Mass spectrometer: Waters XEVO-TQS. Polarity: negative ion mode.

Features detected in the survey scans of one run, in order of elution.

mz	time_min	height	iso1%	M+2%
406.842	5.51	4.1e6	-	-
390.707	5.51	4.1e6	-	-
280.834	5.51	4.0e6	-	-
291.463	5.51	4.0e6	-	-
390.899	5.51	4.0e6	-	-
280.962	5.51	3.9e6	-	-
390.643	5.51	3.9e6	-	-
391.284	5.51	3.5e6	-	-
391.348	5.51	3.1e6	-	-
286.597	5.51	2.9e6	-	-
281.346	5.51	2.8e6	-	-
225.189	5.51	2.8e6	-	-
166.789	5.51	1.8e6	-	-
196.950	5.54	1.3e7	-	-
196.694	5.54	1.2e7	-	-
197.014	5.54	1.1e7	-	-
196.886	5.54	1.1e7	-	-
62.083	5.54	1.0e7	-	-
62.019	5.54	9.9e6	-	-
61.763	5.54	9.8e6	-	-
196.630	5.54	9.6e6	-	-
197.142	5.54	9.3e6	-	-
197.078	5.54	9.1e6	-	-
196.822	5.54	8.4e6	-	-
196.758	5.54	8.3e6	-	-
197.206	5.54	8.0e6	-	-
62.211	5.54	7.9e6	-	-
218.850	5.54	7.0e6	-	-
197.270	5.54	7.0e6	-	-
196.566	5.54	6.5e6	-	-
196.502	5.54	4.9e6	-	-
197.334	5.54	4.9e6	-	-
196.438	5.54	3.9e6	-	-
166.661	5.54	2.1e6	-	-
167.109	5.54	1.6e6	-	-
62.275	5.57	6.3e6	-	-
413.245	5.61	1.8e7	-	-
369.450	5.61	1.7e7	-	-
412.476	5.61	1.5e7	-	-
369.514	5.61	1.2e7	-	-
61.443	5.61	4.7e6	-	-
286.725	5.61	2.9e6	-	-
287.173	5.61	2.7e6	-	-
346.400	5.61	2.2e6	-	-
229.352	5.61	2.2e6	-	-
346.528	5.64	4.3e6	-	-
136.179	5.64	2.7e6	-	-
184.143	5.64	2.7e6	-	-
135.603	5.64	2.6e6	-	-
126.701	5.64	2.5e6	-	-
61.891	5.68	1.1e7	-	-
61.635	5.68	9.4e6	-	-
316.947	5.68	3.3e6	-	-
135.539	5.68	2.7e6	-	-
163.139	5.68	1.9e6	-	-
61.827	5.71	1.0e7	-	-
61.955	5.71	1.0e7	-	-
135.987	5.71	3.7e6	-	-
183.951	5.71	3.1e6	-	-
163.011	5.71	2.4e6	-	-
126.573	5.71	2.3e6	-	-
163.075	5.71	2.2e6	-	-
295.177	5.74	1.4e7	-	-
295.049	5.74	1.3e7	-	-
295.113	5.74	1.3e7	-	-
294.921	5.74	1.3e7	-	-
295.241	5.74	1.1e7	-	-
294.985	5.74	1.1e7	-	-
295.369	5.74	1.0e7	-	-
294.857	5.74	1.0e7	-	-
294.792	5.74	9.0e6	-	-
295.305	5.74	9.0e6	-	-
218.978	5.74	8.7e6	-	-
295.433	5.74	8.3e6	-	-
294.664	5.74	7.2e6	-	-
295.497	5.74	6.5e6	-	-
294.729	5.74	6.2e6	-	-
294.600	5.74	4.6e6	-	-
135.859	5.74	4.3e6	-	-
135.795	5.74	3.6e6	-	-
286.789	5.78	3.3e6	-	-
317.075	5.78	3.2e6	-	-
183.567	5.78	2.3e6	-	-
61.699	5.81	8.8e6	-	-
135.731	5.81	3.2e6	-	-
391.027	5.81	3.1e6	-	-
126.637	5.81	3.0e6	-	-
287.045	5.81	2.5e6	-	-
228.903	5.85	8.1e6	-	-
61.507	5.85	6.6e6	-	-
247.345	5.85	5.9e6	-	-
219.234	5.85	5.5e6	-	-
286.981	5.85	3.5e6	-	-
135.923	5.85	3.1e6	-	-
287.237	5.85	2.3e6	-	-
283.139	5.88	9.6e6	-	-
283.267	5.88	8.8e6	-	-
283.203	5.88	8.0e6	-	-
282.819	5.88	7.0e6	-	-
327.000	5.88	3.6e6	-	-
